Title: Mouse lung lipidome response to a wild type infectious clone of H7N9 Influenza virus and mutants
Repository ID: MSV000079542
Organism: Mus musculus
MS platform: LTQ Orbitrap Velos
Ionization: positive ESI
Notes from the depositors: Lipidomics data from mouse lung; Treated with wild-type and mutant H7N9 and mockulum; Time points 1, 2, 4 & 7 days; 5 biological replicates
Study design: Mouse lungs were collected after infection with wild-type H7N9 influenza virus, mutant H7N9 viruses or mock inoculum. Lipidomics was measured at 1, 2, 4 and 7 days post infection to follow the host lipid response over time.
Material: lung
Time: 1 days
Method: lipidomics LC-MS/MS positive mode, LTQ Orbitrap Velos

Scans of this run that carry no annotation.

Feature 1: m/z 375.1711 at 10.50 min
strong (>30%): 263.0456 319.1082 375.1706

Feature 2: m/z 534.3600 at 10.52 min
strong (>30%): 376.1746 377.1765 432.2358 433.2384 474.8690 489.3016 492.8798
medium (5-30%): 195.0014 222.0131 288.9081 300.9074 304.9026 317.9101 322.9138 340.2919 347.9212 415.8554 431.8491 433.8651 475.8718 488.2968 534.3603

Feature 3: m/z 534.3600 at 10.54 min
strong (>30%): 489.3292
medium (5-30%): 432.2704 433.2379 488.4206

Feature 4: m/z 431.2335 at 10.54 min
strong (>30%): 98.9839 319.1082 375.1708
medium (5-30%): 208.9520 210.9495 263.0450 343.0141 361.0249

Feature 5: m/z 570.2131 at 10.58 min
strong (>30%): 449.2140 552.3506 553.2830
medium (5-30%): 385.3395 507.5339 525.4641

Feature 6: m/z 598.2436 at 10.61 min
strong (>30%): 393.0843 394.0878 449.1466 450.1497
weak (<5%): 337.0233 338.0257

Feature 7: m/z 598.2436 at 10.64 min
strong (>30%): 449.1902 450.2166 495.2658
medium (5-30%): 494.3161 553.3993 554.2790 581.5524

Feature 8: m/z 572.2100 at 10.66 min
strong (>30%): 387.3440 449.1874 554.4030 555.2889
medium (5-30%): 307.3116 442.4542 451.3288 463.4564 467.4057 490.4496 491.4218 509.4919 527.4684 529.5426 536.4725
weak (<5%): 225.1974 339.2867 431.3922 511.8156 526.4142

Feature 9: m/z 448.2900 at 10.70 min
strong (>30%): 393.0907 403.2430
medium (5-30%): 329.1526
weak (<5%): 432.1433

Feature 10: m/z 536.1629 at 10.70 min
strong (>30%): 149.0441 281.0499 299.0603 344.9746
medium (5-30%): 167.0545 221.0832 223.0626 225.0416 239.0932 326.9641 341.0160 359.0269 415.0348
weak (<5%): 147.0647

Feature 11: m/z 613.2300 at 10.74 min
strong (>30%): 355.0080 356.0877 357.0724 358.0556 595.4411
medium (5-30%): 221.1592 282.1745 284.1629 359.0664 449.3181 509.2240 515.3559 525.4694 539.3669 549.5091 550.4292 553.2361 567.5427 569.3134 577.2512 580.0651 596.2653

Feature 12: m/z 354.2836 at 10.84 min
strong (>30%): 103.0389 175.0440 337.2493
medium (5-30%): 309.1691 336.2097
